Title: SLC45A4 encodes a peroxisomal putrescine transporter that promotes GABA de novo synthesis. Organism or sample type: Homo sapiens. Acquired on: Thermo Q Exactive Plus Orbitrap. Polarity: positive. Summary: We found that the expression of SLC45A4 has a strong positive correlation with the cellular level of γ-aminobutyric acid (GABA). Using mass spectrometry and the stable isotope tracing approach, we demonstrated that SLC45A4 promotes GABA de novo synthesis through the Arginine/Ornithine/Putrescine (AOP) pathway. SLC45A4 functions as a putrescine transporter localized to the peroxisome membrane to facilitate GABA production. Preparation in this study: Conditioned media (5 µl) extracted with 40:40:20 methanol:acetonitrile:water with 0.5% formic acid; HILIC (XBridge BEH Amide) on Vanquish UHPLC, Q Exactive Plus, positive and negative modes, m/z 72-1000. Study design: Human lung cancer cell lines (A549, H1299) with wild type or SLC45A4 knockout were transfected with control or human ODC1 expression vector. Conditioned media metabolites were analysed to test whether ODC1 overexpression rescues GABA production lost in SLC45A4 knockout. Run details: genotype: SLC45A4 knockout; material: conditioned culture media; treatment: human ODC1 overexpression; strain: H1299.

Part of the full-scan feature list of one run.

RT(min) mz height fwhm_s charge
4.44 536.860 6.2e4 17 -
4.44 182.139 4.6e4 19 -
4.44 120.102 5.7e4 10 -
4.44 249.206 5.2e4 9 -
4.44 168.139 4.9e4 18 -
4.44 247.154 4.8e4 11 -
4.45 152.203 2.2e5 18 -
4.45 264.254 6.1e4 38 -
4.45 558.877 6.0e4 15 -
4.45 159.113 4.4e4 10 -
4.45 493.321 7.9e4 15 -
4.45 496.305 7.0e4 12 -
4.45 115.076 6.3e4 86 -
4.45 193.108 5.5e4 230 -
4.45 119.086 4.8e4 7 -
4.46 88.040 5.8e4 36 -
4.47 267.196 5.3e4 18 -
4.47 257.100 1.9e5 34 -
4.47 106.087 1.4e5 38 -
4.47 284.186 9.6e4 38 -
4.47 235.154 7.7e4 39 -
4.47 111.067 7.5e4 24 -
4.47 184.986 5.6e4 12 -
4.47 198.149 5.3e4 29 -
4.49 156.139 1.6e5 37 -
4.49 158.191 5.1e4 21 -
4.49 207.159 1.0e5 32 -
4.49 245.095 8.8e4 9 -
4.49 133.099 7.9e4 15 -
4.49 181.134 6.3e4 44 -
4.49 200.201 6.3e4 36 -
4.49 156.102 5.9e4 58 -
4.49 234.170 5.7e4 100 -
4.49 155.076 4.9e4 14 -
4.49 168.077 4.8e4 7 -
4.49 177.112 4.4e4 6 -
4.50 170.118 1.1e5 49 -
4.50 158.118 1.0e5 17 -
4.50 185.081 7.0e4 22 -
4.50 306.264 6.3e4 39 -
